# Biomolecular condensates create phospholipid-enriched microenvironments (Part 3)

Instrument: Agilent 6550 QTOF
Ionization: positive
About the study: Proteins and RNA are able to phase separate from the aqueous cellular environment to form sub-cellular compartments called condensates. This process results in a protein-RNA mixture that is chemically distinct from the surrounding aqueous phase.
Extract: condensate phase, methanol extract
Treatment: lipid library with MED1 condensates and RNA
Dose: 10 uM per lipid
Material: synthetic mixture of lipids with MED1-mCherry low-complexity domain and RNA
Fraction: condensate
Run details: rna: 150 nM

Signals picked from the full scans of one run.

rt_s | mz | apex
1592 | 263.237 | 4.7e4
1594 | 326.205 | 2.1e5
1594 | 249.186 | 4.0e4
1597 | 255.124 | 5.4e4
1598 | 325.203 | 9.6e5
1598 | 294.180 | 2.7e5
1598 | 219.139 | 1.6e5
1598 | 222.122 | 1.3e5
1598 | 310.237 | 1.1e5
1598 | 265.181 | 6.6e4
1598 | 279.193 | 4.5e4
1598 | 267.160 | 4.3e4
1601 | 225.151 | 1.3e6
1601 | 161.097 | 2.6e5
1601 | 278.185 | 1.1e5
1601 | 115.040 | 5.1e4
1601 | 215.129 | 4.2e4
1608 | 149.024 | 9.1e4
1610 | 169.087 | 8.4e4
1612 | 239.165 | 7.3e4
1612 | 209.154 | 5.5e4
1613 | 237.114 | 5.1e5
1629 | 269.175 | 4.0e4
1640 | 312.185 | 1.7e5
1640 | 257.171 | 5.7e4
1640 | 263.232 | 4.5e4
1640 | 115.034 | 4.3e4
1640 | 267.154 | 4.0e4
1642 | 223.201 | 3.6e5
1642 | 197.149 | 7.9e4
1642 | 292.109 | 6.6e4
1642 | 265.175 | 6.0e4
1642 | 238.220 | 4.1e4
1643 | 315.076 | 2.6e5
1643 | 294.097 | 2.5e5
1643 | 235.089 | 1.6e5
1643 | 222.116 | 1.2e5
1643 | 238.111 | 7.3e4
1643 | 279.155 | 6.8e4
1643 | 236.168 | 6.2e4
1643 | 269.134 | 5.2e4
1643 | 269.169 | 4.0e4
1643 | 174.071 | 3.9e4
1644 | 209.118 | 1.1e5
1658 | 197.155 | 8.7e4
1659 | 238.117 | 7.9e4
1659 | 292.115 | 6.8e4
1660 | 160.061 | 4.8e4
1663 | 141.092 | 3.9e4
1669 | 174.077 | 4.2e4
1678 | 177.089 | 4.0e4
1679 | 309.120 | 1.8e5
1679 | 149.061 | 4.6e4
1684 | 315.081 | 2.7e5
1685 | 295.104 | 5.2e4
1693 | 307.116 | 8.6e6
1693 | 293.100 | 2.6e6
1693 | 321.131 | 1.3e6
1693 | 235.094 | 1.8e5
